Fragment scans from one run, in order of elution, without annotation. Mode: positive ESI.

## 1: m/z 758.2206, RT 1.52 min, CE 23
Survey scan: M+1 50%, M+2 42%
299.0615:999 429.0884:560 503.1068:518 355.0695:457 415.0366:359 359.0294:339 281.0513:335 221.0847:194 149.0452:185 239.0958:157 228.9699:135 341.0180:126 225.0426:124 167.0560:83 295.1023:71 495.9117:69 298.7079:65 116.8448:64 624.5609:59 409.9591:58 177.9655:58 436.7322:58 474.3283:51 183.1693:51 95.8994:51

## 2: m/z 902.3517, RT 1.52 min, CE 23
550.6085:999 432.6934:916 608.5679:650 490.6532:620 228.9683:602 552.6050:599 434.6902:545 202.0892:542 548.6125:486 786.4312:462 668.5248:459 610.5674:427 488.6517:407 492.6505:368 140.9029:361 784.4385:341 292.9201:335 218.9565:303 332.8591:267 113.8825:259

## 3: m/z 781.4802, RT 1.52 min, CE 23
432.6934:999 548.6098:767 430.6963:729 490.6526:724 256.8208:399 550.6075:363 546.6146:346 372.7391:339 488.6560:289 434.6919:271 606.5702:255 608.5673:229 374.7353:214 316.7760:184 314.7787:173 254.8236:171 228.9663:168 428.7005:167 198.8623:141 82.9451:138 258.8179:137 196.8656:117 486.6567:106 125.9787:80

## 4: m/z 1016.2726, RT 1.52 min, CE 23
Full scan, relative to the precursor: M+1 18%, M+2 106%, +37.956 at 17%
664.5277:999 548.6115:908 666.5239:864 782.4404:694 550.6087:630 608.5651:535 606.5707:513 546.6138:499 668.5203:421 784.4379:397 432.6945:326 780.4431:320 430.6963:311 490.6536:292 662.5316:251 724.4838:250 434.6915:241 722.4849:239 604.5757:194 488.6555:183 726.4777:126 552.6083:117 610.5628:113 254.8243:107 371.9019:102 372.7365:91 363.8029:90 196.8658:89

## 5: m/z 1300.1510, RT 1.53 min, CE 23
782.4414:999 784.4372:885 778.4462:811 776.4487:607 780.4440:605 786.4313:403 958.3175:261 960.3091:195 956.3182:155 952.3189:109 962.2961:90 954.3163:87 788.4299:81 740.6577:72 740.7474:65 497.3747:57 317.6745:55 377.7723:54 172.8183:54 162.8575:52

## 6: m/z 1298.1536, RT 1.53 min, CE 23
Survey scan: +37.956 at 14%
782.4414:999 780.4438:807 784.4355:495 956.3182:258 778.4487:252 958.3188:241 786.4396:199 776.4482:161 228.9681:142 960.3094:126 1016.2706:119 202.0893:87 954.3216:72 666.5242:65 138.9069:62 330.3282:57 622.6932:57 224.8111:54 788.4394:53 866.4689:53 1021.7292:50

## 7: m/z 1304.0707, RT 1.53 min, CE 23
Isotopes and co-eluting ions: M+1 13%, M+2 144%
780.4437:999 778.4467:574 782.4407:431 954.3210:116 786.4346:106 784.4378:104 956.3148:102 776.4523:80 664.5271:36 952.3208:35 202.0893:27 662.5324:25 788.4308:24 1014.2732:23 962.3052:22 1012.2811:21 958.3199:17 843.8918:17 960.3084:17 1205.8184:17 1304.0626:15 256.8212:15 896.3640:15 1185.9554:14 431.7160:14 722.4788:14 228.9639:14 294.9162:14

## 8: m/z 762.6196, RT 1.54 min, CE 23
301.0598:999 756.9679:972 336.2545:958 605.9985:858 108.0312:840

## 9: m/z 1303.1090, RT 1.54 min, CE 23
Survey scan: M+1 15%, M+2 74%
780.4438:999 782.4402:915 778.4465:525 784.4387:497 956.3168:490 954.3181:256 958.3140:218 1014.2773:216 1016.2735:205 786.4338:200 228.9642:136 960.3124:129 952.3207:95 776.4517:77 1018.2772:75 1012.2772:72 1072.2344:63 365.7119:62 953.9665:61 501.1465:57 216.9769:56 1080.7537:52 417.1994:50 1112.0259:48 491.2469:47 466.2658:47 410.0984:46

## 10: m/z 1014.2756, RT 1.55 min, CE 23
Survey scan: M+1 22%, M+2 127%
664.5279:999 548.6122:831 546.6136:589 780.4435:573 782.4416:529 430.6981:496 666.5248:487 662.5332:467 606.5709:460 604.5743:428 488.6570:324 722.4849:284 550.6084:282 432.6951:199 724.4846:189 428.6971:152 490.6540:148 778.4523:139 720.4855:125 228.9688:115 608.5638:110 960.0773:106 256.8222:104 602.5763:102 413.8409:101 544.6189:98 254.8236:90 230.1631:83

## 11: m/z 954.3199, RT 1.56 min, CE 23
546.6151:999 664.5278:953 662.5290:872 548.6117:658 604.5724:640 780.4432:568 430.6959:503 606.5688:394 488.6562:382 544.6156:292 428.6998:291 722.4880:285 778.4471:266 490.6517:256 720.4860:212 486.6630:180 228.9693:174 432.6946:165 660.5336:159 372.7362:125 256.8210:123 457.9301:110 708.1375:107 139.9404:107 587.8676:96 412.8440:96 218.9819:95 827.5438:94

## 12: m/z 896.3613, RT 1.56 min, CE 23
546.6132:999 430.6989:867 548.6100:778 606.5717:519 780.4476:510 662.5310:468 604.5730:457 488.6577:327 486.6577:311 474.2884:288 428.6995:284 132.9749:278 775.4432:266 432.6954:241 369.2246:240 351.3745:239 166.1672:223 192.0967:210

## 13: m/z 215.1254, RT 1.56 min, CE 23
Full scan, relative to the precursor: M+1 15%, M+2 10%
215.1251:999 201.0243:21 203.0210:7

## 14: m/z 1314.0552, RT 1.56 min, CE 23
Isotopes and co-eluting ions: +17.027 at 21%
786.4342:999 784.4372:733 788.4312:490 782.4399:312 780.4438:151 790.4288:118 962.3102:114 960.3152:87 964.3060:85 778.4468:72 670.5155:53 786.5271:49 798.4166:48 668.5190:45 1022.2659:45 958.3114:43 143.8456:29 821.1478:29 826.1334:28 556.7486:27 214.8397:25

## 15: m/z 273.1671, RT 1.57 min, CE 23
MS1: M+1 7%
273.1668:999 260.9913:9

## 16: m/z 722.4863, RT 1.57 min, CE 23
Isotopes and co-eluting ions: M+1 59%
372.7379:999 256.8205:945 254.8235:940 430.6970:583 432.6938:434 488.6550:375 370.7419:330 374.7350:298 490.6523:290 314.7793:207 258.8176:198 312.7826:181 228.9640:175 80.9477:175 428.6994:170 198.8626:162 196.8653:143 517.4473:105

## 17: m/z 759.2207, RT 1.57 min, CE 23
299.0618:999 504.1064:681 430.0889:552 415.0368:549 281.0509:544 300.0623:539 359.0286:525 356.0714:466 355.0702:456 416.0364:402 429.0883:376 503.1061:358 239.0956:299 282.0521:276 149.0451:253 221.0844:211 360.0285:208 341.0181:202 295.1025:190 237.1245:190 318.9756:174 279.8054:173 194.9758:173 516.5731:161 167.0554:158 290.7300:149 170.0242:149

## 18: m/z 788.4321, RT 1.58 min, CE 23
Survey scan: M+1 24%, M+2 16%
434.6888:999 436.6861:811 552.6036:592 554.6033:424 550.6073:368 612.5607:343 376.7329:338 432.6935:332 258.8182:308 256.8206:300 610.5626:260 374.7350:259 316.7764:193 438.6861:159 614.5569:141 228.9641:137 378.7290:136 200.8589:132 250.8007:123 556.5975:119 318.7726:117 372.7375:114 361.9712:113 158.0170:106 430.6960:104 88.8723:98 546.3876:93 604.2811:89

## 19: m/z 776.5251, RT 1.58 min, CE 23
428.6999:999 486.6582:903 544.6187:718 602.5747:364 254.8246:264 370.7418:255 312.7842:174 426.6765:162 660.5354:135 542.5935:104 446.8680:87 173.8747:76 219.1900:73 82.0602:69 631.1324:66

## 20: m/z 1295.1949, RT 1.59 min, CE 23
782.4409:999 784.4391:650 780.4426:528 786.4327:341 778.4465:303 1018.2681:164 960.3169:136 958.3102:126 740.7324:81 150.8128:78 284.9320:78 606.0073:77 735.1719:76 662.8774:72 538.0206:70 1080.1832:69

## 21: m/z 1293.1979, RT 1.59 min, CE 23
782.4404:999 784.4390:721 780.4429:717 778.4467:234 228.9645:219 786.4318:190 956.3150:173 960.3060:152 958.3103:148 720.7567:90 896.3430:85 484.9988:81 706.1466:78

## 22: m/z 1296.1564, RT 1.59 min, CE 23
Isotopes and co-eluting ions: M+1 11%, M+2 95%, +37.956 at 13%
782.4395:999 780.4430:898 778.4467:514 784.4379:435 956.3138:259 954.3206:198 958.3113:195 786.4260:163 788.4304:132 960.3167:97 217.1343:84 847.6135:81 782.0137:80 579.8723:71 233.7319:70 812.5730:69 709.2090:67

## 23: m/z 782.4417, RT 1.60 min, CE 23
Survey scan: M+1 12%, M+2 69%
432.6935:999 430.6963:830 490.6520:823 548.6108:752 550.6075:475 488.6546:389 372.7378:351 606.5682:318 608.5657:292 434.6902:284 256.8206:278 374.7351:255 546.6136:222 314.7794:191 428.6991:179 254.8237:163 316.7765:126 666.5222:115 664.5287:78 258.8183:75 198.8627:75 196.8658:73 312.7831:66 486.6584:53 376.7326:50 82.9450:49 604.5731:49 370.7415:47

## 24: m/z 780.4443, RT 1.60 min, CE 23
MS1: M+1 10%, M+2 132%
430.6967:999 488.6550:706 546.6138:623 548.6112:534 432.6935:502 490.6519:472 428.7000:337 606.5687:298 372.7377:281 256.8208:241 254.8236:211 604.5707:183 486.6581:182 314.7790:137 374.7343:124 370.7415:122 664.5267:118 544.6155:104 196.8651:97 312.7831:70 198.8627:50 316.7767:49 662.5303:41 258.8179:36 82.9449:27 295.9017:20 138.9852:19 437.8529:18

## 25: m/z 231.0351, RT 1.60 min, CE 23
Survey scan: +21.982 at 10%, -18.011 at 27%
217.0195:999 231.0351:861 228.9671:182 213.0242:134 94.8957:131 104.9780:127 192.0838:124 60.0523:118 115.9429:115 90.1104:110 95.8634:109

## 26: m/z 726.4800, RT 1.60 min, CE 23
256.8206:999 374.7342:655 434.6895:631 258.8186:538 372.7384:391 254.8246:377 432.6945:357 490.6519:340 436.6876:221 376.7318:211 316.7767:207 80.9481:195 550.6095:181 588.3459:158 329.1534:156 495.1411:150 198.8625:134 146.0318:133 194.7908:130 106.0178:124 512.9987:118 163.8247:116

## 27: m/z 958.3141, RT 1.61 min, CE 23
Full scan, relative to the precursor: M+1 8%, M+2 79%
666.5250:999 548.6105:855 550.6074:691 664.5273:577 606.5655:469 608.5665:444 782.4402:439 430.6962:439 668.5226:399 490.6531:386 432.6941:375 784.4394:307 488.6550:235 546.6151:233 492.6503:231 724.4816:201 726.4792:135 372.7387:125 552.6057:123 258.8172:121 604.5732:113 662.5253:104 256.8214:101 434.6890:101 610.5658:94 140.9036:87 722.4853:86 228.9584:76

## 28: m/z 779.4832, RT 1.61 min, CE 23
430.6960:999 488.6566:758 546.6125:595 548.6106:551 432.6949:496 428.7000:371 606.5692:349 372.7386:326 490.6526:296 256.8214:267 228.9663:213 604.5730:213 254.8236:199 196.8651:198 314.7798:183 664.5270:156 248.9962:149 668.4022:148 306.0518:136

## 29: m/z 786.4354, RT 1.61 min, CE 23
434.6904:999 432.6932:937 552.6032:710 550.6074:628 490.6517:410 436.6866:403 374.7341:373 610.5643:300 256.8208:254 376.7315:235 554.6015:226 430.6965:215 258.8184:210 372.7379:183 316.7765:163 548.6100:154 608.5674:147 318.7739:125 202.0658:111 314.7794:105 612.5575:102 254.8243:94 378.7298:91 82.9449:91 668.5189:83 196.8646:78 198.8622:75 619.5042:50

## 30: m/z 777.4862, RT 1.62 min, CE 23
430.6969:999 546.6140:982 428.7006:909 488.6554:886 202.0893:470 228.9672:451 486.6580:325 721.3793:237 314.1122:225 144.8272:223 93.1177:221

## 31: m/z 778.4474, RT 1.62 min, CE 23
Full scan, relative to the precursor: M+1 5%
430.6961:999 428.6994:939 488.6550:814 546.6134:808 486.6584:526 604.5717:460 544.6174:375 254.8232:304 370.7419:285 372.7382:232 312.7822:170 314.7802:148 662.5297:119 602.5734:111 256.8219:105 196.8645:61 198.8623:35 426.6747:35 449.1566:33 137.8393:33 86.0212:33 197.0747:32 490.5359:31

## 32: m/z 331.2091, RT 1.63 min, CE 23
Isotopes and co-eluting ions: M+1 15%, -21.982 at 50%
331.2090:999 228.9689:11

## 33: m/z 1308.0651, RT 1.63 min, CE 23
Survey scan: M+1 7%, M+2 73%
782.4409:999 784.4374:660 780.4441:620 786.4348:156 778.4451:148 956.3173:120 958.3148:116 960.3085:74 664.5277:50 1016.2741:42 954.3199:33 1014.2756:33 666.5226:29 228.9616:20 784.5314:18 668.5227:17 662.5275:17 548.6137:17 690.6462:16 189.9475:13

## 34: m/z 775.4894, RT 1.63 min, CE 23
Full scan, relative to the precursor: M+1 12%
428.6987:999 82.0528:862 767.0218:851 544.6153:828 319.1964:802 523.4223:791 174.8635:772 655.0547:765 134.9865:682 455.8832:667 107.1076:663

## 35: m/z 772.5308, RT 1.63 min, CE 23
202.0892:999 743.9377:668 761.3171:660 84.0938:650 99.8665:648 94.9341:619

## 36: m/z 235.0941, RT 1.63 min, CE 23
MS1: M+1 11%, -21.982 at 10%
235.0941:999 135.0805:16 54.9875:10

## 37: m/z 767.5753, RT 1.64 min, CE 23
228.9619:999 293.9902:357 704.2574:349 427.3718:348 506.2587:339 186.1929:338 437.7932:334 350.9073:316 661.8100:306

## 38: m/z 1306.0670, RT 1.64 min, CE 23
780.4438:999 782.4407:855 778.4460:369 784.4380:218 956.3177:154 958.3163:117 954.3239:93 776.4512:48 666.5243:47 1014.2719:46 664.5277:41 786.4355:36 228.9630:34 662.5304:27 962.3080:25 1016.2756:22 548.6135:22 1257.9249:21 788.4256:20 1298.5944:20 727.3878:19 165.9266:19 155.9982:19 487.7890:19 1301.4553:18 661.9764:18 178.0107:17 648.9398:17

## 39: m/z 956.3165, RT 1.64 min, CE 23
664.5264:999 548.6115:780 546.6124:732 606.5688:613 666.5255:583 662.5307:431 780.4426:427 430.6982:392 782.4431:387 550.6097:370 488.6562:333 608.5659:326 432.6932:272 604.5720:265 490.6540:213 722.4838:195 724.4816:166 228.9613:155 372.7375:117 602.5762:98 256.8206:96 443.4227:89 314.7812:86 446.9599:81 254.8235:80 417.6818:80 497.1159:75 469.9749:72

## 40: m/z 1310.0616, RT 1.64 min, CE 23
784.4376:999 782.4407:885 786.4348:439 780.4437:409 958.3124:171 960.3094:165 788.4316:75 956.3198:69 778.4473:64 666.5264:54 1016.2697:37 796.4142:35 202.0893:31 962.3072:31 664.5267:26 668.5158:25 1018.2693:24 1014.2717:23 317.0705:23 1007.6768:23 445.3337:22 1126.2346:20 299.7549:20 203.0695:19

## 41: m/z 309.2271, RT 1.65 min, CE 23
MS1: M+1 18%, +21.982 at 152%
174.0583:999 290.9118:345 289.0505:239 136.1063:234 189.9162:202

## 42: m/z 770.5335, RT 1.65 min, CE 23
228.9666:999 622.0244:908 120.9021:884 84.0364:773

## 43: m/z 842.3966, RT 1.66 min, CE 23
432.6949:999 548.6099:958 550.6069:704 256.8218:501 242.9086:479 294.3307:469 602.4660:456 660.3432:450 201.0678:439 97.1054:424 204.9695:418 219.7993:386

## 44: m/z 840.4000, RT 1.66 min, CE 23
548.6093:999 488.6530:709 256.8213:683 780.4433:672 606.5692:665 490.6518:614 202.0891:597 430.6960:581 550.6043:530 432.6959:524 784.4418:482 230.1851:467 372.7400:462 254.8242:448 206.2639:431 107.1369:426 90.1092:420 428.4311:416 516.0626:393 334.0764:386 132.0568:376 237.7600:364

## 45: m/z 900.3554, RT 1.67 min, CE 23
550.6080:999 432.6948:885 548.6096:770 666.5216:619 430.6952:618 608.5674:571 606.5682:548 202.0893:490 228.9690:452 780.4425:394 546.6069:364 434.6886:357 742.2128:343 610.5632:318 457.7647:313 134.0236:288 879.6949:285 782.4430:280 193.7783:271

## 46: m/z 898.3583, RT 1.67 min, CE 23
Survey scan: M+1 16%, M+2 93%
548.6110:999 432.6941:593 546.6151:520 490.6524:517 228.9613:487 430.6972:443 488.6545:437 254.8235:432 202.0892:400 666.5265:381 606.5680:376 782.4427:343 664.5269:342 759.7516:321 228.9737:300 550.6079:253 538.9909:238

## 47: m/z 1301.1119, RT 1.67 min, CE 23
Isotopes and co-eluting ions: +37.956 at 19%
780.4427:999 782.4407:856 778.4492:783 954.3198:251 784.4406:235 956.3169:178 776.4483:152 788.4359:134 786.4362:129 202.0892:119 952.3213:117 958.3118:107 960.3372:89 425.4164:88 615.2903:88 954.8304:80 1265.1910:79 702.6660:74 356.2320:73

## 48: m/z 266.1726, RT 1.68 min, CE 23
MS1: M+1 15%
266.1725:999 132.1115:7 86.0404:6 73.9642:6 79.9536:6

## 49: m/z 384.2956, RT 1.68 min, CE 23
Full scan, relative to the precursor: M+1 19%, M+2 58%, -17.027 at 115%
228.9625:999 289.9144:953 378.7847:938 54.0067:900 338.4138:874

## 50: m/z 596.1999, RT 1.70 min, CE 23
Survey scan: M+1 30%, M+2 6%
596.1995:999 89.9758:5 168.1978:5

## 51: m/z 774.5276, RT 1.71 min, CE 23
651.6746:999 424.6797:995 570.8118:970 176.8225:952 343.0564:880 342.9853:855 101.9678:795 265.9349:788 366.1963:759

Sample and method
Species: Homo sapiens
MS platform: Thermo Orbitrap Exploris 240
Preparation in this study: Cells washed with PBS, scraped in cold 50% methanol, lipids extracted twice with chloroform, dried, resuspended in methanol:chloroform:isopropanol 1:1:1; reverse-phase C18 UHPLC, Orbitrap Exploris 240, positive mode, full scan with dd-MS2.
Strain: HFF-hTERT fibroblasts
Time: 24 hours post infection
Material: cultured fibroblast cells
Treatment: mock infection
Run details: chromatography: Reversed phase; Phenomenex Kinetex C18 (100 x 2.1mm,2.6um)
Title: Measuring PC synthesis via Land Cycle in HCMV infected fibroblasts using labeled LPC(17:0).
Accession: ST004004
